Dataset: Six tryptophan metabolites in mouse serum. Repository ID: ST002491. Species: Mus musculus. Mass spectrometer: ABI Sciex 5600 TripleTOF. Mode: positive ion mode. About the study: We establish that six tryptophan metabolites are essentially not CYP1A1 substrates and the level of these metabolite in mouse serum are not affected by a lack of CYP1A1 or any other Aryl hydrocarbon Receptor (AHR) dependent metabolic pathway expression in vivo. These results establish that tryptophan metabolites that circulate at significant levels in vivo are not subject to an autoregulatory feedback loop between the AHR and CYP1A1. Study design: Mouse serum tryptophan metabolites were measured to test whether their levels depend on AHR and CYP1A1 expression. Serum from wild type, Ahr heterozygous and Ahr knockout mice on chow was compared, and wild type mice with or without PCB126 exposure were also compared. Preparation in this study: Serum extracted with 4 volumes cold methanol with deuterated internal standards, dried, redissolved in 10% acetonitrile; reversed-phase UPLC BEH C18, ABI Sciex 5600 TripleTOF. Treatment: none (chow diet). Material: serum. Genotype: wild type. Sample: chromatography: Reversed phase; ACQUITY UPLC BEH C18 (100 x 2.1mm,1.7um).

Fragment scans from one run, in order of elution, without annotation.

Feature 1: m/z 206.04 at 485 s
ions:
  206.1006: 999

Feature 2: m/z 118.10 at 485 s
ions:
  89.9403: 318
  76.9324: 64
  72.9370: 908
  71.9296: 310
  59.9296: 21
  59.0719: 399
  58.0654: 999
  57.9428: 30
  57.8886: 40
  56.0492: 30
  55.9345: 285
  55.0566: 49

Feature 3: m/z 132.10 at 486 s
ions:
  90.9382: 699
  90.9028: 999
  89.9391: 669
  73.9386: 280
  72.9293: 911
  71.9302: 230
  62.9276: 366
  61.9266: 43
  55.9362: 41

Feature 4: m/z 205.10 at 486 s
ions:
  149.0165: 605
  146.0559: 999
  121.0631: 182
  115.0532: 798
  65.0366: 533
  53.0377: 361

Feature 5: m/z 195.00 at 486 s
ions:
  177.1249: 137
  177.0907: 343
  163.0724: 999
  121.0980: 227
  121.0662: 170
  95.0467: 50
  81.0713: 46
  77.0347: 90

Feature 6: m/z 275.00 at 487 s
ions:
  229.0881: 991
  217.0796: 148
  211.0841: 146
  201.0416: 286
  132.0865: 116
  130.0753: 230
  130.0617: 999
  107.0893: 104

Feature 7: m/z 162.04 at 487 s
ions:
  146.0996: 104
  144.0644: 26
  144.0573: 77
  116.0801: 69
  116.0690: 208
  73.0277: 999
  72.0454: 18
  70.0612: 245

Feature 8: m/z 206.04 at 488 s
ions:
  160.1049: 999

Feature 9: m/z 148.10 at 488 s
ions:
  102.9556: 999

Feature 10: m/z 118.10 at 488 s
ions:
  89.9401: 201
  76.9306: 16
  72.9374: 576
  71.9292: 218
  59.9311: 43
  59.0726: 277
  58.0652: 999
  56.9392: 22
  55.9345: 186

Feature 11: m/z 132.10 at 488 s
ions:
  113.9667: 98
  103.9522: 125
  90.9407: 265
  90.9039: 999
  89.9387: 204
  86.0985: 86
  73.9364: 707
  72.9336: 610
  71.9284: 477
  62.9281: 135
  56.9330: 104
  55.9344: 245

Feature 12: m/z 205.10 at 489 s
ions:
  145.0994: 999
